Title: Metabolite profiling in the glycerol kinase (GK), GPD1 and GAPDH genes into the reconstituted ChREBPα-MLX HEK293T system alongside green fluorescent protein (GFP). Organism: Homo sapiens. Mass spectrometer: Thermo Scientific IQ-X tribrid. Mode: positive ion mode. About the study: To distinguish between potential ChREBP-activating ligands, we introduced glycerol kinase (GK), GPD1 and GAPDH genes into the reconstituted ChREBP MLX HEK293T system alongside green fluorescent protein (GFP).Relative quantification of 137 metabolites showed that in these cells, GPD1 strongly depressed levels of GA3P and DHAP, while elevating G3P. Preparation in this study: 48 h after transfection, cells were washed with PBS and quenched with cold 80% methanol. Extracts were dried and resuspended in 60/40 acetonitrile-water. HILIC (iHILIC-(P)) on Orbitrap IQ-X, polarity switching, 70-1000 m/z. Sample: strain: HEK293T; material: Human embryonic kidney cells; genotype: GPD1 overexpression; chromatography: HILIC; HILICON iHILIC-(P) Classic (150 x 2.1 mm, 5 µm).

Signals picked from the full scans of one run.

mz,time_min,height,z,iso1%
108.044,8.33,4.6e4,-,-
365.208,8.33,3.8e4,-,-
712.063,8.33,3.4e4,-,-
170.058,8.35,2.3e5,-,-
415.124,8.35,1.7e5,-,-
336.141,8.35,1.6e5,-,-
841.106,8.35,1.3e5,-,-
508.172,8.35,1.1e5,-,-
284.053,8.35,8.4e4,-,-
91.013,8.35,7.7e4,-,-
163.116,8.35,6.7e4,-,-
91.015,8.35,4.5e4,-,-
80.050,8.35,4.2e4,-,-
234.025,8.37,5.5e5,-,-
195.017,8.37,3.6e5,-,-
405.069,8.37,3.3e5,-,-
445.062,8.37,2.6e5,-,-
363.188,8.37,2.1e5,-,-
235.093,8.37,1.9e5,-,-
134.081,8.37,1.7e5,-,-
827.082,8.37,1.4e5,-,-
132.070,8.37,9.7e4,-,-
131.053,8.37,8.2e4,-,-
275.039,8.37,6.8e4,-,-
211.232,8.37,6.8e4,-,-
251.997,8.37,6.4e4,-,-
122.996,8.37,5.5e4,-,-
115.050,8.37,3.9e4,-,-
114.462,8.37,3.9e4,-,-
123.980,8.37,3.5e4,-,-
249.999,8.40,5.4e5,-,-
231.989,8.40,3.6e5,-,-
325.103,8.40,3.3e5,-,-
461.036,8.40,1.7e5,-,-
114.068,8.40,1.3e5,-,-
519.128,8.40,1.2e5,-,-
606.146,8.40,9.4e4,-,-
483.047,8.40,7.7e4,-,-
307.092,8.40,7.4e4,-,-
105.769,8.40,6.9e4,-,-
105.771,8.40,6.2e4,-,-
377.100,8.40,5.2e4,-,-
184.050,8.40,4.9e4,-,-
184.055,8.40,4.8e4,-,-
247.048,8.40,4.1e4,-,-
367.079,8.40,4.1e4,-,-
248.032,8.40,3.4e4,-,-
257.042,8.42,2.9e5,-,-
262.104,8.42,2.6e5,1,10
132.081,8.42,1.6e5,-,-
468.079,8.42,1.4e5,-,-
110.027,8.42,1.1e5,-,-
114.070,8.42,1.0e5,-,-
656.097,8.42,9.1e4,-,-
672.072,8.42,4.3e4,-,-
123.044,8.45,1.1e5,-,-
115.063,8.45,1.0e5,-,-
826.192,8.45,8.9e4,-,-
352.093,8.45,6.0e4,-,-
221.021,8.45,6.0e4,-,-
535.096,8.45,5.9e4,-,-
132.084,8.45,4.1e4,-,-
215.619,8.45,3.7e4,-,-
482.200,8.45,3.5e4,-,-
203.011,8.45,3.4e4,-,-
133.074,8.48,2.0e5,-,-
131.118,8.48,1.7e5,-,-
479.247,8.48,8.4e4,-,-
329.194,8.48,7.4e4,-,-
114.072,8.48,6.6e4,-,-
318.178,8.48,6.1e4,-,-
261.038,8.48,5.2e4,-,-
120.068,8.48,4.7e4,-,-
300.085,8.48,4.6e4,-,-
218.139,8.48,4.1e4,-,-
187.108,8.48,3.9e4,-,-
232.155,8.48,3.4e4,-,-
138.066,8.48,3.4e4,-,-
280.097,8.48,3.3e4,-,-
103.058,8.48,3.3e4,-,-
274.093,8.50,4.0e5,1,11
112.051,8.50,3.6e5,-,-
146.118,8.50,3.4e5,1,7
292.103,8.50,2.1e5,-,-
260.136,8.50,1.7e5,-,-
132.066,8.50,1.7e5,-,-
132.083,8.50,1.6e5,-,-
282.119,8.50,1.5e5,-,-
347.168,8.50,1.0e5,-,-
160.133,8.50,7.0e4,-,-
321.130,8.50,6.4e4,-,-
102.066,8.50,5.5e4,-,-
322.107,8.50,4.2e4,-,-
221.077,8.53,3.1e5,-,-
499.117,8.53,7.1e4,-,-
142.948,8.53,6.1e4,-,-
416.861,8.55,3.0e5,-,-
192.033,8.55,2.3e5,-,-
146.981,8.55,1.6e5,-,-
400.901,8.55,1.5e5,-,-
469.107,8.55,1.2e5,-,-
418.205,8.55,1.0e5,-,-
336.895,8.55,9.5e4,-,-
682.128,8.55,6.1e4,-,-
401.062,8.55,6.1e4,-,-
121.966,8.55,6.0e4,-,-
180.087,8.55,4.9e4,-,-
231.027,8.55,4.5e4,-,-
230.187,8.55,4.3e4,-,-
179.064,8.55,3.8e4,-,-
432.221,8.55,3.3e4,-,-
248.088,8.58,4.7e5,1,8
74.060,8.58,3.5e5,-,-
173.021,8.58,2.9e5,-,-
196.961,8.58,2.4e5,-,-
349.055,8.58,1.9e5,-,-
190.071,8.58,1.8e5,-,-
261.120,8.58,1.4e5,-,-
414.885,8.58,1.2e5,-,-
150.055,8.58,1.2e5,-,-
137.046,8.58,9.1e4,-,-
613.160,8.58,7.6e4,-,-
220.118,8.58,7.5e4,-,-
244.093,8.58,6.9e4,-,-
287.034,8.58,4.3e4,-,-
231.062,8.58,4.0e4,-,-
155.082,8.58,3.8e4,-,-
210.076,8.58,3.7e4,-,-
482.138,8.58,3.3e4,-,-
279.048,8.60,5.1e5,1,8
198.097,8.60,4.7e5,-,-
239.070,8.60,6.8e4,-,-
373.031,8.60,6.8e4,-,-
451.241,8.60,6.5e4,-,-
181.071,8.60,6.3e4,-,-
357.057,8.60,6.0e4,-,-
611.104,8.60,5.4e4,-,-
631.977,8.60,5.3e4,-,-
508.172,8.60,5.2e4,-,-
639.074,8.60,4.5e4,-,-
357.935,8.60,3.8e4,-,-
855.067,8.63,5.1e5,1,26
102.128,8.63,3.3e5,-,-
142.027,8.63,2.5e5,-,-
465.994,8.63,2.0e5,1,11
348.071,8.63,2.0e5,1,12
233.042,8.63,1.8e5,-,-
645.961,8.63,1.7e5,-,-
450.020,8.63,1.5e5,1,13
311.091,8.63,7.6e4,-,-
547.984,8.63,6.1e4,-,-
107.008,8.63,6.1e4,-,-
203.053,8.63,5.0e4,-,-
107.011,8.63,4.7e4,-,-
301.018,8.63,4.0e4,-,-
120.012,8.63,3.6e4,-,-
454.034,8.63,3.5e4,-,-
247.094,8.65,2.7e5,1,18
437.135,8.65,1.0e5,-,-
356.102,8.65,1.0e5,-,-
639.125,8.65,7.1e4,-,-
179.049,8.65,5.8e4,-,-
164.074,8.65,5.4e4,-,-
506.015,8.65,5.1e4,-,-
135.065,8.65,5.1e4,-,-
244.067,8.65,3.7e4,-,-
877.043,8.65,3.3e4,-,-
291.119,8.68,2.2e5,1,11
184.066,8.68,1.4e5,-,-
230.066,8.68,6.8e4,-,-
204.051,8.68,4.6e4,-,-
203.007,8.68,4.5e4,-,-
468.018,8.68,3.9e4,-,-
97.040,8.68,3.8e4,-,-
273.109,8.68,3.6e4,-,-
376.136,8.70,7.8e4,-,-
102.128,8.73,4.8e5,1,7
324.060,8.73,2.4e5,-,-
379.129,8.73,1.9e5,1,14
349.118,8.73,1.6e5,-,-
230.104,8.73,1.5e5,-,-
187.072,8.73,1.2e5,-,-
228.113,8.73,8.8e4,-,-
219.098,8.73,7.6e4,-,-
200.092,8.73,4.9e4,-,-
127.050,8.73,4.0e4,-,-
245.114,8.73,3.5e4,-,-
170.045,8.73,3.3e4,-,-
250.082,8.75,1.3e5,-,-
228.089,8.75,1.0e5,-,-
290.146,8.75,9.9e4,-,-
319.162,8.75,6.5e4,-,-
465.184,8.75,3.5e4,-,-
757.090,8.75,3.4e4,-,-
162.113,8.78,5.7e5,-,-
304.060,8.78,2.6e5,-,-
348.141,8.78,1.3e5,-,-
147.079,8.78,3.6e4,-,-
182.191,8.78,3.4e4,-,-
243.027,8.80,6.0e5,1,7
129.066,8.80,4.5e5,-,-
277.104,8.80,4.4e5,-,-
146.118,8.80,2.2e5,-,-
145.050,8.80,1.7e5,-,-
283.019,8.80,1.0e5,-,-
298.993,8.80,8.4e4,-,-
260.053,8.80,7.3e4,-,-
99.044,8.80,5.7e4,-,-
319.073,8.80,5.2e4,-,-
97.029,8.80,5.2e4,-,-
156.066,8.80,4.2e4,-,-
127.039,8.80,3.9e4,-,-
461.200,8.80,3.5e4,-,-
116.075,8.80,3.5e4,-,-
367.118,8.83,2.5e5,1,13
233.113,8.83,2.2e5,-,-
346.021,8.83,2.0e5,1,16
109.029,8.83,2.0e5,-,-
238.094,8.83,6.6e4,-,-
748.299,8.83,6.5e4,-,-
372.135,8.83,6.1e4,-,-
278.064,8.83,6.1e4,-,-
195.123,8.83,5.5e4,-,-
270.059,8.83,5.3e4,-,-
447.184,8.83,5.1e4,-,-
286.033,8.83,5.0e4,-,-
552.064,8.83,4.4e4,-,-
220.083,8.83,3.9e4,-,-
207.006,8.83,3.9e4,-,-
346.048,8.83,3.5e4,-,-
323.005,8.83,3.4e4,-,-
354.124,8.86,5.1e5,1,13
264.102,8.86,3.6e5,1,14
264.040,8.86,3.2e5,-,-
304.162,8.86,2.3e5,1,15
942.078,8.86,1.7e5,-,-
941.827,8.86,1.6e5,-,-
942.161,8.86,1.3e5,-,-
941.577,8.86,1.1e5,3,166
158.154,8.86,1.1e5,-,-
311.073,8.86,1.1e5,-,-
869.612,8.86,9.0e4,-,-
869.534,8.86,8.0e4,-,-
869.457,8.86,7.5e4,-,-
351.124,8.86,5.8e4,-,-
305.135,8.86,5.7e4,-,-
369.135,8.86,4.8e4,-,-
263.054,8.86,4.3e4,-,-
370.119,8.86,3.4e4,-,-
134.045,8.88,1.4e5,-,-
912.165,8.88,1.1e5,-,-
941.660,8.88,8.1e4,3,203
173.056,8.88,6.9e4,-,-
198.209,8.88,6.2e4,2,34
399.114,8.88,5.0e4,-,-
218.125,8.88,4.6e4,-,-
261.156,8.88,3.4e4,-,-
869.766,8.88,3.4e4,-,-
250.094,8.91,4.0e5,-,-
338.077,8.91,3.4e5,-,-
223.065,8.91,2.6e5,-,-
184.049,8.91,2.3e5,-,-
394.092,8.91,1.3e5,-,-
223.055,8.91,5.5e4,-,-
99.785,8.91,3.8e4,-,-
156.077,8.93,6.3e5,1,8
175.054,8.93,5.6e5,1,7
224.074,8.93,4.0e5,-,-
88.022,8.93,3.4e5,-,-
176.038,8.93,3.0e5,-,-
561.198,8.93,1.7e5,1,27
941.744,8.93,1.7e5,-,-
221.060,8.93,1.7e5,-,-
262.140,8.93,1.3e5,-,-
239.070,8.93,1.2e5,-,-
177.070,8.93,1.2e5,-,-
451.168,8.93,1.1e5,-,-
445.143,8.93,1.1e5,-,-
129.048,8.93,9.3e4,-,-
161.027,8.93,6.3e4,-,-
88.039,8.93,5.9e4,-,-
173.038,8.93,5.7e4,-,-
278.995,8.93,5.4e4,-,-
158.027,8.93,5.4e4,-,-
110.071,8.93,5.2e4,-,-
869.688,8.93,5.2e4,-,-
136.043,8.93,5.0e4,-,-
114.037,8.93,4.1e4,-,-
213.994,8.93,4.0e4,-,-
286.071,8.93,3.8e4,-,-
170.093,8.93,3.8e4,-,-
934.363,8.93,3.8e4,-,-
191.049,8.93,3.6e4,-,-
283.013,8.93,3.3e4,-,-
222.199,8.93,3.3e4,-,-
276.156,8.96,2.9e5,1,16
250.051,8.96,1.8e5,-,-
193.064,8.96,7.1e4,-,-
190.119,8.96,5.4e4,-,-
513.116,8.96,5.1e4,-,-
204.135,8.96,4.8e4,-,-
163.054,8.96,4.1e4,-,-
483.105,8.96,3.7e4,-,-
346.125,8.96,3.6e4,-,-
304.115,8.96,3.3e4,-,-
310.114,8.98,5.1e5,1,14
273.038,8.98,2.0e5,-,-
232.141,8.98,1.6e5,-,-
365.113,8.98,1.2e5,-,-
272.053,8.98,8.7e4,-,-
513.979,8.98,7.6e4,-,-
185.116,8.98,7.5e4,-,-
360.141,8.98,5.5e4,-,-
194.049,8.98,5.5e4,-,-
148.043,8.98,4.2e4,-,-
329.004,8.98,4.2e4,-,-
271.183,8.98,3.9e4,-,-
219.006,9.01,3.1e5,-,-
789.131,9.01,2.9e5,1,35
262.051,9.01,2.8e5,-,-
237.016,9.01,2.6e5,-,-
492.009,9.01,2.1e5,1,11
261.038,9.01,1.5e5,-,-
273.055,9.01,1.1e5,-,-
291.065,9.01,7.8e4,-,-
140.995,9.01,6.0e4,-,-
105.074,9.01,5.2e4,-,-
171.006,9.01,4.3e4,-,-
174.076,9.01,3.4e4,-,-
273.132,9.01,3.3e4,-,-
338.066,9.04,1.3e5,-,-
348.141,9.04,9.4e4,-,-
184.066,9.04,6.8e4,-,-
74.097,9.06,5.6e5,1,6
303.048,9.06,2.4e5,-,-
809.013,9.06,1.7e5,-,-
567.064,9.06,1.5e5,1,17
97.029,9.06,1.2e5,-,-
307.033,9.06,6.8e4,-,-
292.983,9.06,5.8e4,-,-
274.972,9.06,5.8e4,-,-
134.045,9.09,3.0e5,-,-
177.051,9.09,2.6e5,-,-
605.019,9.09,1.6e5,1,17
589.045,9.09,9.3e4,-,-
352.093,9.09,5.4e4,-,-
436.151,9.09,5.0e4,-,-
334.605,9.09,4.7e4,-,-
219.134,9.09,3.7e4,-,-
277.104,9.11,3.8e5,1,11
291.119,9.11,2.5e5,1,11
239.139,9.11,1.1e5,1,12
228.110,9.11,7.1e4,-,-
259.093,9.11,5.4e4,-,-
184.084,9.11,5.1e4,-,-
236.164,9.11,4.3e4,2,27
482.998,9.14,1.4e5,-,-
500.024,9.14,1.2e5,-,-
504.967,9.14,1.0e5,1,25
431.178,9.14,3.3e4,-,-
186.017,9.17,2.0e5,-,-
194.118,9.17,1.2e5,-,-
318.041,9.17,1.2e5,-,-
228.087,9.17,8.8e4,-,-
338.103,9.17,5.6e4,-,-
977.369,9.17,4.2e4,-,-
985.709,9.17,3.7e4,-,-
291.131,9.19,3.1e5,-,-
125.071,9.19,1.4e5,-,-
95.061,9.19,1.1e5,-,-
266.056,9.19,7.0e4,-,-
172.116,9.19,6.5e4,-,-
207.124,9.19,6.3e4,-,-
290.147,9.19,5.6e4,-,-
112.087,9.19,5.4e4,-,-
234.078,9.19,5.2e4,-,-
346.048,9.19,4.4e4,-,-
903.651,9.19,4.1e4,-,-
332.075,9.19,4.0e4,-,-
294.091,9.19,4.0e4,-,-
985.527,9.19,3.8e4,-,-
151.097,9.19,3.7e4,-,-
174.896,9.19,3.5e4,-,-
100.112,9.22,1.5e5,-,-
364.066,9.24,4.3e5,1,11
117.066,9.24,5.1e4,-,-
152.057,9.24,4.8e4,-,-
464.193,9.24,4.3e4,-,-
190.108,9.27,1.5e5,-,-
417.163,9.27,1.1e5,-,-
538.084,9.27,8.4e4,-,-
426.092,9.27,5.3e4,-,-
188.176,9.27,4.4e4,-,-
98.071,9.30,3.8e4,-,-
996.209,9.30,3.5e4,-,-
103.087,9.30,3.3e4,-,-
348.141,9.32,4.8e5,1,13
905.826,9.32,1.3e5,-,-
830.843,9.32,1.1e5,-,-
334.125,9.32,9.5e4,-,-
